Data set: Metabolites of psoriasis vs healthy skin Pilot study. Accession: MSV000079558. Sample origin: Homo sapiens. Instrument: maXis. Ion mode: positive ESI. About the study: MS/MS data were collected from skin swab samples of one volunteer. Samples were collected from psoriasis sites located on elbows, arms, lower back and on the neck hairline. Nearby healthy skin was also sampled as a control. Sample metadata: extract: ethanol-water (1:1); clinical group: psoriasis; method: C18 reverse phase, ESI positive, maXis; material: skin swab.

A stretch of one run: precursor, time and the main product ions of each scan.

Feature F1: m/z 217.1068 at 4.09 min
101.060[252]
111.046[303]
149.057[207]
155.069[185]
155.074[170]
156.076[259]
173.082[303]
217.109[999]

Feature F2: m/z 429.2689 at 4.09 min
79.056[239]
89.059[799]
103.075[609]
111.045[235]
119.081[235]
123.132[219]
129.050[187]
133.085[999]
147.101[638]
151.110[239]
155.072[979]
163.028[226]
173.079[383]
177.115[245]
178.115[210]
179.130[200]
182.115[190]
183.114[193]
183.146[200]
187.953[203]
205.113[190]
217.103[493]
256.179[219]
261.134[222]
295.131[242]
361.697[251]
393.261[300]
429.267[616]

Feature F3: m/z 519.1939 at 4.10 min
103.072[118]
121.103[106]
136.088[98]
140.961[96]
141.089[100]
175.075[115]
191.147[100]
203.088[95]
231.096[95]
233.080[106]
251.080[274]
254.159[108]
259.114[101]
264.205[103]
327.671[98]
350.042[100]
361.111[144]
396.089[113]
422.248[121]
428.150[106]
475.188[100]
483.317[95]
484.332[110]
501.277[96]
503.251[174]
516.194[106]
517.158[415]
519.195[999]

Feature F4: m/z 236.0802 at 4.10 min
93.037[101]
100.987[64]
107.086[87]
111.049[57]
124.042[98]
127.075[57]
137.033[69]
141.001[73]
145.015[94]
145.040[61]
155.069[155]
159.075[102]
163.023[88]
179.072[98]
181.041[121]
187.030[67]
192.093[75]
193.084[67]
195.118[88]
203.024[150]
207.054[69]
211.064[76]
214.087[91]
215.083[79]
219.113[67]
221.045[59]
233.126[97]
236.081[999]

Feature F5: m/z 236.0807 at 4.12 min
101.061[54]
111.045[49]
111.079[72]
119.001[63]
122.034[63]
124.043[70]
124.081[46]
133.090[60]
152.128[63]
153.054[60]
155.018[59]
155.069[142]
157.069[58]
159.063[56]
161.063[51]
163.023[90]
164.033[51]
168.047[51]
177.043[52]
179.064[132]
181.046[53]
189.168[67]
214.087[65]
217.038[50]
223.074[72]
225.050[63]
229.076[82]
236.080[999]

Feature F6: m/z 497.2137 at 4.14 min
102.079[377]
111.042[278]
147.189[302]
155.069[297]
156.073[278]
161.107[302]
173.080[839]
195.095[278]
202.070[278]
214.154[297]
217.107[420]
219.075[806]
235.112[306]
236.085[316]
261.117[278]
261.146[278]
281.114[386]
282.122[452]
285.099[368]
335.024[283]
345.146[288]
391.152[467]
435.179[382]
445.320[311]
461.251[302]
488.198[353]
494.324[306]
497.211[999]

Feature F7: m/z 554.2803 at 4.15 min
87.043[101]
96.004[139]
102.067[123]
104.068[193]
122.081[999]
124.083[113]
155.070[105]
175.146[107]
177.115[123]
202.101[103]
207.143[121]
214.133[121]
221.080[119]
267.095[117]
313.213[123]
319.088[133]
322.160[175]
330.116[131]
351.136[125]
360.111[105]
361.142[125]
377.202[107]
384.141[101]
406.142[119]
507.317[101]
516.303[123]
544.494[105]
551.311[167]

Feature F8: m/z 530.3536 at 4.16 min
87.076[34]
101.059[37]
103.075[287]
107.084[33]
125.101[33]
133.083[56]
139.117[32]
147.101[74]
155.072[31]
157.086[37]
161.053[32]
165.115[36]
205.102[35]
223.187[35]
236.082[48]
245.073[35]
249.139[33]
271.026[34]
276.706[46]
385.186[35]
413.426[49]
429.295[37]
473.297[60]
480.306[39]
486.311[32]
511.341[34]
512.659[36]
530.353[999]

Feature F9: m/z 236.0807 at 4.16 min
90.030[79]
104.984[64]
108.131[78]
111.043[129]
113.061[61]
116.984[63]
137.028[98]
150.058[95]
155.069[264]
156.075[85]
157.071[71]
159.036[144]
159.071[86]
160.060[79]
161.043[66]
163.028[89]
167.003[90]
170.069[81]
181.062[134]
181.086[79]
185.015[80]
192.088[66]
203.020[104]
214.088[63]
218.110[101]
219.122[75]
232.031[66]
236.082[999]

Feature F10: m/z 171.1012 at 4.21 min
79.056[282]
97.098[260]
99.043[303]
101.023[255]
107.086[420]
111.047[340]
125.096[298]
150.015[266]
155.107[266]
171.099[999]

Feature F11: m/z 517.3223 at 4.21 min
115.074[600]
126.104[673]
133.084[999]
165.056[600]
176.123[683]
178.129[536]
179.115[673]
183.108[536]
187.153[494]
196.996[746]
211.099[505]
236.092[620]
244.159[484]
247.097[610]
257.138[578]
269.097[589]
279.079[578]
288.165[536]
289.124[536]
291.074[526]
295.080[820]
323.089[568]
333.110[557]
361.113[904]
387.257[568]
435.280[852]
467.695[620]
481.257[536]

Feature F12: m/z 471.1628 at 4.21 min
102.087[81]
113.095[88]
148.126[108]
153.088[105]
155.062[85]
167.072[84]
178.984[105]
180.114[105]
184.170[92]
192.088[120]
207.134[88]
221.116[92]
225.092[98]
229.018[102]
233.153[89]
236.079[91]
239.087[92]
245.070[104]
296.116[99]
302.174[110]
324.104[89]
383.102[89]
403.471[82]
437.275[110]
453.242[87]
456.167[84]
469.261[76]
471.162[999]

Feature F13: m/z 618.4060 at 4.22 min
99.043[120]
103.076[314]
121.100[122]
133.087[124]
147.106[167]
173.123[112]
181.088[114]
189.127[101]
196.240[173]
197.105[144]
207.097[103]
229.163[95]
236.082[136]
243.141[134]
250.115[95]
251.073[173]
267.176[122]
323.249[140]
377.670[95]
401.190[107]
424.801[99]
452.680[111]
480.489[128]
487.390[114]
506.293[149]
571.332[109]
610.725[169]
618.406[999]

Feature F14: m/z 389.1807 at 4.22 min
99.045[124]
101.061[108]
111.047[137]
146.009[97]
155.072[373]
156.074[108]
157.087[224]
173.082[466]
174.079[128]
197.113[116]
199.108[133]
206.126[102]
215.124[112]
217.109[124]
218.114[126]
227.077[112]
237.147[137]
248.170[106]
271.205[99]
288.131[106]
299.233[104]
345.154[156]
351.159[102]
353.209[104]
355.231[102]
363.416[118]
371.200[143]
389.179[999]

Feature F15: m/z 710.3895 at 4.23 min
95.044[81]
101.056[61]
104.136[63]
109.066[68]
116.044[71]
122.078[62]
151.115[67]
191.088[96]
192.077[70]
218.111[67]
219.102[61]
227.125[65]
228.096[64]
231.145[64]
233.132[250]
234.145[62]
249.120[65]
259.140[75]
277.961[77]
278.190[999]
278.244[74]
279.192[216]
280.129[78]
284.146[63]
293.181[79]
441.202[63]
498.198[61]
708.413[68]

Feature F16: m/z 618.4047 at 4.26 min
103.076[326]
129.093[128]
140.045[177]
147.097[120]
157.101[158]
161.000[170]
161.121[118]
175.109[126]
239.091[130]
247.072[135]
251.123[122]
273.146[137]
279.155[128]
291.190[120]
292.232[122]
308.115[135]
318.127[145]
320.204[128]
336.751[130]
361.682[139]
367.223[177]
417.149[130]
427.307[126]
449.133[135]
453.204[139]
581.345[147]
616.047[126]
618.410[999]

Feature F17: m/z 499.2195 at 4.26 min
95.054[71]
126.095[48]
133.085[49]
149.054[49]
214.090[62]
217.129[54]
218.046[51]
218.102[48]
233.244[52]
249.186[77]
255.114[50]
259.057[61]
260.095[52]
261.111[823]
262.113[184]
267.186[56]
268.126[49]
268.168[68]
272.110[66]
281.168[52]
290.163[55]
301.172[55]
376.040[68]
385.190[54]
445.220[51]
445.283[50]
483.230[62]
499.215[999]

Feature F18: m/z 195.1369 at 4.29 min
95.050[999]
118.977[882]
121.046[926]
121.100[441]
124.036[676]
131.086[911]
133.089[779]
138.957[793]
149.134[764]
150.136[676]
169.093[940]
171.066[779]
174.074[837]
176.971[690]
177.106[455]
183.898[206]
195.134[544]

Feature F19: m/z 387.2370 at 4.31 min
125.096[591]
171.099[726]
176.047[259]
184.076[263]
197.116[338]
202.118[288]
203.139[253]
207.134[298]
209.156[263]
213.108[323]
218.128[333]
240.079[253]
248.142[293]
291.193[268]
297.190[263]
308.174[328]
318.187[298]
343.154[318]
344.168[298]
369.224[293]
370.170[288]
371.221[293]
373.193[338]
385.213[338]
385.250[308]
385.282[288]
385.713[343]
387.234[999]

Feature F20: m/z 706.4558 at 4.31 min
103.075[706]
123.044[310]
123.082[310]
133.085[700]
141.089[316]
147.102[299]
159.098[454]
167.077[379]
173.084[316]
179.128[299]
183.103[350]
187.152[310]
225.083[362]
228.132[327]
279.098[299]
301.113[419]
335.221[362]
338.190[356]
365.149[304]
367.204[310]
375.166[299]
377.229[431]
381.201[310]
552.974[373]
591.250[408]
599.234[350]
606.100[373]
706.463[999]

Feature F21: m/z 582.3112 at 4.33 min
122.080[513]
132.062[599]
140.066[504]
143.110[573]
155.076[573]
157.071[539]
191.067[539]
211.130[530]
217.108[539]
225.080[495]
231.108[547]
245.138[608]
248.170[487]
253.146[495]
313.115[712]
317.170[495]
389.190[513]
429.175[591]
429.262[599]
444.289[495]
527.219[634]
535.270[487]
545.306[573]
579.309[617]
579.347[756]
580.342[999]
580.369[721]
582.313[912]

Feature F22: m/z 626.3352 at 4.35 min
96.088[148]
119.085[158]
133.107[151]
139.072[148]
155.070[324]
155.095[153]
156.076[158]
173.080[193]
174.079[271]
178.065[228]
179.112[168]
191.070[156]
209.079[153]
212.151[161]
217.106[176]
224.116[193]
227.086[163]
261.136[472]
293.164[156]
324.212[156]
357.137[158]
358.081[153]
389.179[233]
437.245[316]
555.309[166]
609.311[218]
610.332[211]
626.341[999]

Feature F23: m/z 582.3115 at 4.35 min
114.895[323]
118.089[290]
123.077[290]
155.069[565]
159.076[328]
179.067[323]
194.105[319]
196.110[285]
219.108[314]
223.095[299]
274.149[309]
279.152[275]
283.135[304]
303.121[285]
333.128[280]
359.188[400]
365.138[299]
383.689[270]
389.187[333]
433.209[285]
477.240[275]
507.358[299]
510.264[391]
521.284[400]
565.279[521]
579.352[333]
580.339[517]
582.307[999]

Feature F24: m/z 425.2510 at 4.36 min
83.050[999]
107.083[633]
133.035[589]
150.095[446]
157.099[401]
167.103[383]
177.130[598]
193.061[383]
214.154[544]
219.066[428]
223.128[428]
235.089[446]
237.113[482]
239.098[428]
249.145[410]
251.129[553]
271.090[589]
284.160[482]
293.150[419]
295.097[491]
353.125[500]
370.181[401]
375.222[535]
391.212[508]
407.197[446]
409.197[392]
409.285[419]
411.236[606]

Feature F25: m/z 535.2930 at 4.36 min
79.065[536]
120.087[479]
121.111[544]
155.075[609]
156.072[601]
159.041[504]
173.097[568]
174.106[552]
217.112[536]
227.131[495]
249.104[528]
261.133[512]
279.155[577]
287.123[504]
305.154[544]
339.196[487]
389.176[747]
433.211[609]
445.258[528]
452.244[512]
484.266[560]
499.316[691]
509.272[593]
517.297[528]
521.253[950]
522.261[999]
522.656[552]
533.314[617]

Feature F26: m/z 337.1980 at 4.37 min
81.945[395]
107.045[451]
123.038[451]
141.008[572]
151.098[451]
157.029[266]
161.124[427]
176.065[354]
177.188[298]
184.084[362]
191.125[306]
193.051[459]
207.114[411]
212.771[346]
219.104[290]
221.122[379]
226.158[395]
227.086[387]
269.139[387]
277.186[379]
283.172[282]
290.176[290]
313.073[354]
319.284[306]
320.198[338]
335.183[346]
335.235[419]
337.196[999]

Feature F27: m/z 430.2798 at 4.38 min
95.052[424]
97.102[568]
103.077[510]
115.055[618]
125.096[999]
129.052[503]
133.096[439]
155.067[431]
155.110[431]
155.117[525]
165.110[546]
171.115[431]
173.097[518]
175.112[467]
227.129[661]
233.107[489]
240.159[417]
245.136[654]
293.120[402]
297.180[395]
303.198[395]
395.201[453]
396.279[395]
415.236[733]
416.228[395]
428.271[410]
428.307[460]
430.275[460]

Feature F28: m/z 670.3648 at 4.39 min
113.059[153]
154.815[201]
155.069[251]
180.114[150]
213.041[153]
233.101[135]
245.160[164]
261.132[137]
263.075[146]
281.121[141]
305.169[150]
359.157[160]
363.110[157]
377.225[155]
387.148[144]
389.175[148]
400.111[148]
413.244[162]
433.210[344]
447.223[139]
453.246[137]
477.233[182]
482.657[132]
495.216[132]
565.291[176]
609.313[157]
653.349[349]
670.370[999]

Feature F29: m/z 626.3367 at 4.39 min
154.098[177]
155.071[535]
173.078[187]
181.118[177]
197.099[199]
205.079[196]
209.076[180]
209.112[174]
217.106[184]
226.149[196]
227.103[187]
236.091[187]
272.115[177]
291.196[177]
305.175[193]
311.913[218]
385.235[215]
389.173[209]
413.216[177]
433.204[218]
439.200[196]
487.144[218]
591.289[199]
595.425[184]
597.804[209]
607.364[187]
609.320[442]
626.337[999]

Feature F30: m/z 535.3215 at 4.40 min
81.071[250]
94.072[222]
129.084[226]
139.077[234]
163.108[242]
167.036[290]
177.056[262]
217.158[246]
220.079[282]
231.063[238]
235.173[238]
237.113[222]
249.151[242]
252.125[222]
261.083[282]
270.119[238]
277.143[246]
313.189[242]
321.197[226]
335.217[278]
344.847[290]
351.174[234]
357.205[246]
419.245[250]
460.760[238]
533.262[354]
533.308[475]
535.319[999]

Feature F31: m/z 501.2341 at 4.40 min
125.084[171]
143.103[168]
157.091[187]
171.105[174]
174.134[156]
203.145[212]
225.151[159]
233.082[152]
239.036[202]
244.137[156]
245.142[187]
251.126[159]
266.125[221]
271.162[152]
311.187[152]
355.137[193]
434.194[159]
438.188[202]
450.099[221]
450.162[162]
463.379[159]
465.307[159]
467.255[221]
467.312[152]
481.243[152]
499.217[174]
499.246[184]
501.231[999]

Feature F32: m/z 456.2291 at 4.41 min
97.094[75]
99.045[70]
129.088[73]
137.131[72]
171.126[69]
211.097[188]
219.102[67]
238.830[69]
239.090[222]
239.131[76]
240.104[69]
240.131[134]
245.138[180]
266.079[88]
267.120[383]
301.021[76]
309.146[76]
385.258[73]
401.179[70]
401.245[69]
402.110[72]
419.283[72]
430.408[70]
439.233[81]
441.156[68]
446.950[75]
454.220[93]
456.229[999]

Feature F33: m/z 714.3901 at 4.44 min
109.070[157]
137.097[172]
155.070[525]
155.099[180]
156.086[221]
173.078[281]
183.066[157]
184.073[276]
197.124[162]
205.116[165]
217.107[243]
219.128[157]
223.139[170]
263.088[170]
311.085[177]
343.194[172]
349.179[157]
351.196[175]
373.136[162]
389.185[190]
433.202[213]
448.409[183]
477.223[157]
477.271[157]
612.485[160]
697.370[464]
699.751[162]
714.391[999]

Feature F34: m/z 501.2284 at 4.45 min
94.108[167]
119.083[170]
129.088[143]
133.064[159]
137.056[230]
153.000[140]
167.070[156]
175.075[201]
186.099[146]
215.135[140]
217.105[143]
247.135[159]
269.143[143]
304.195[167]
333.160[151]
353.155[175]
368.145[167]
387.143[164]
403.243[140]
439.233[175]
443.246[172]
449.256[146]
453.174[196]
465.204[162]
465.272[143]
483.256[151]
499.261[291]
501.229[999]

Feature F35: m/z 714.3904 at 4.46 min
111.044[186]
123.080[183]
129.109[177]
155.069[261]
167.082[180]
173.081[372]
177.052[183]
191.076[229]
197.120[206]
217.105[380]
259.143[244]
261.131[241]
265.078[171]
267.111[180]
267.141[171]
311.190[180]
349.195[218]
387.194[212]
389.180[273]
397.222[197]
417.234[200]
433.204[197]
460.269[226]
477.223[226]
521.256[250]
653.331[189]
697.376[505]
714.391[999]

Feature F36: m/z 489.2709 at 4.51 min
97.100[517]
107.086[411]
125.100[564]
145.096[323]
174.098[311]
177.104[311]
181.122[740]
190.112[347]
201.203[364]
211.093[364]
227.132[640]
239.094[376]
245.140[646]
247.153[417]
291.163[458]
301.166[623]
323.157[370]
347.110[359]
377.191[347]
403.962[417]
417.263[323]
433.213[341]
433.259[317]
436.280[335]
437.215[329]
453.248[999]
471.253[811]
487.259[323]

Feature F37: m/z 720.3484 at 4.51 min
86.097[462]
122.080[290]
134.094[306]
175.109[285]
175.164[312]
198.091[328]
211.151[322]
227.131[285]
245.141[430]
249.164[349]
272.946[333]
284.103[328]
329.112[285]
333.117[338]
334.224[403]
356.217[398]
372.265[290]
379.248[295]
381.062[295]
417.157[290]
451.243[371]
471.783[312]
491.260[295]
523.119[322]
531.342[419]
585.320[290]
606.370[446]
720.350[999]

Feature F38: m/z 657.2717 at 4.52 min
107.051[187]
123.049[170]
166.056[154]
175.117[135]
177.067[132]
177.109[132]
178.078[154]
204.130[166]
209.136[149]
221.125[137]
333.168[163]
337.113[130]
345.095[142]
364.171[130]
431.448[159]
480.315[142]
551.293[135]
576.237[142]
601.236[132]
622.265[168]
624.807[137]
637.367[135]
639.413[178]
640.226[135]
641.323[199]
654.386[211]
654.458[137]
657.271[999]

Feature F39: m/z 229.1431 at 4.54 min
109.064[392]
149.058[999]
149.093[361]
155.104[392]
174.972[338]
186.053[469]
187.166[246]
211.090[192]
211.129[522]
211.162[353]
211.188[430]

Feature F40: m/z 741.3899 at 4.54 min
87.043[728]
89.061[974]
143.110[801]
163.082[876]
177.103[728]
183.122[691]
189.102[728]
207.060[715]
217.122[752]
218.120[876]
238.062[801]
261.132[974]
288.151[703]
288.256[999]
326.140[715]
339.137[814]
363.245[715]
385.119[740]
389.242[777]
450.263[826]
477.229[765]
498.171[789]
647.185[938]
678.009[740]
687.723[863]
723.187[715]
738.439[851]
741.397[740]

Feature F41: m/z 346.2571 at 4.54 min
107.088[528]
109.064[560]
109.107[593]
121.074[430]
134.110[617]
148.940[601]
157.121[447]
158.125[528]
163.110[455]
167.105[479]
173.113[601]
177.124[715]
194.127[487]
201.051[552]
201.099[528]
203.103[495]
227.112[471]
229.141[447]
230.157[641]
258.171[430]
269.090[560]
272.112[471]
277.126[471]
277.222[479]
289.147[528]
293.209[999]
311.220[918]
324.211[447]

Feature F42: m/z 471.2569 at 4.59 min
97.064[585]
104.069[656]
109.101[696]
121.068[686]
125.092[585]
141.056[737]
143.103[696]
163.115[787]
201.167[706]
203.142[545]
207.063[605]
211.129[545]
212.134[757]
213.105[605]
227.100[596]
227.139[717]
232.089[666]
236.162[565]
239.088[696]
265.194[626]
268.158[676]
289.229[555]
335.240[626]
437.266[575]
439.229[999]
451.213[555]
451.344[696]
469.275[807]

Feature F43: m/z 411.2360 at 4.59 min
101.059[333]
109.063[361]
122.078[322]
123.082[322]
129.061[384]
133.085[344]
139.075[282]
145.112[401]
153.064[322]
177.119[361]
193.114[288]
209.078[299]
223.140[401]
232.089[293]
247.128[282]
251.157[277]
251.201[384]
260.162[372]
265.165[350]
281.111[277]
308.199[282]
334.130[299]
344.105[406]
361.221[322]
375.155[316]
393.222[305]
409.255[502]
411.234[999]

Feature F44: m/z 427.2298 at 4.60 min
99.045[213]
104.073[196]
105.067[220]
133.087[200]
139.075[234]
149.095[186]
155.106[210]
177.090[213]
179.109[186]
203.142[237]
207.068[288]
219.181[230]
249.145[203]
285.135[196]
286.130[217]
292.154[220]
295.220[196]
312.204[213]
320.272[180]
347.217[180]
375.255[183]
377.268[213]
395.280[257]
411.238[203]
416.086[186]
422.223[180]
425.220[224]
427.234[999]

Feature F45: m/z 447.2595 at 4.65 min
107.902[234]
109.101[373]
121.099[275]
125.095[618]
171.097[222]
189.111[260]
205.119[456]
227.125[362]
233.080[249]
241.115[219]
241.144[999]
242.148[287]
243.129[302]
245.143[599]
259.152[486]
260.154[305]
291.126[222]
317.177[234]
321.122[253]
385.204[245]
386.224[241]
401.161[226]
411.257[283]
429.215[275]
429.254[426]
430.197[234]
430.255[290]
431.200[230]

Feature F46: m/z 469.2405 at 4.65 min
107.086[134]
109.068[149]
115.106[149]
129.050[154]
135.078[154]
151.051[149]
155.104[149]
163.123[151]
183.103[146]
187.082[159]
189.094[172]
191.078[162]
195.097[141]
215.141[141]
223.169[139]
257.166[193]
265.188[136]
267.134[177]
267.157[249]
297.118[157]
313.182[136]
360.156[136]
378.276[134]
415.275[164]
466.306[134]
467.252[339]
467.287[223]
469.234[999]

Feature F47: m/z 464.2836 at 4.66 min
107.086[302]
109.116[340]
123.038[521]
139.110[329]
147.116[406]
148.894[373]
149.098[368]
171.098[324]
172.105[401]
189.114[324]
193.123[335]
203.126[456]
204.129[758]
209.156[346]
217.052[357]
240.177[313]
241.138[801]
245.136[505]
259.152[664]
260.157[631]
271.132[362]
411.230[505]
427.231[324]
427.299[313]
429.247[999]
429.288[362]
431.662[318]
447.262[340]

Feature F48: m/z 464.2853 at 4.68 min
107.082[237]
117.005[245]
127.073[254]
133.065[999]
149.093[267]
161.133[307]
163.110[241]
173.170[237]
178.131[250]
183.100[337]
197.049[245]
204.104[342]
217.156[289]
227.143[259]
227.169[237]
245.138[364]
246.147[285]
267.979[237]
297.137[552]
341.094[254]
363.143[254]
412.186[280]
429.200[302]
429.238[254]
431.270[245]
445.299[250]
445.391[307]
449.247[346]

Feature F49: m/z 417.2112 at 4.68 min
97.027[200]
99.080[224]
101.055[248]
107.086[203]
126.099[217]
143.110[227]
154.098[200]
155.071[334]
156.076[193]
165.122[227]
173.080[362]
173.118[207]
174.088[210]
197.132[203]
209.116[251]
217.106[289]
217.140[379]
218.108[196]
227.109[234]
272.099[227]
345.162[210]
359.176[224]
380.227[210]
381.269[327]
383.296[200]
398.173[234]
409.204[224]
417.215[999]

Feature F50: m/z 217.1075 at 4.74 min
102.067[245]
111.045[236]
137.129[231]
143.091[221]
150.080[302]
172.987[141]
173.081[570]
173.110[292]
174.082[254]
180.001[273]
183.089[288]
186.077[302]
194.107[316]
199.097[636]
208.099[245]
217.105[999]

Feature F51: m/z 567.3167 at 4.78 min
137.054[432]
148.124[385]
177.057[790]
178.057[418]
179.056[432]
193.120[365]
213.044[621]
213.112[351]
217.146[378]
219.098[662]
280.159[351]
289.198[459]
289.235[486]
301.182[351]
311.143[445]
315.116[351]
323.149[493]
329.166[358]
361.187[351]
423.214[473]
434.310[351]
513.672[365]
564.268[358]
564.387[392]
564.836[405]
565.300[769]
565.363[621]
565.375[999]
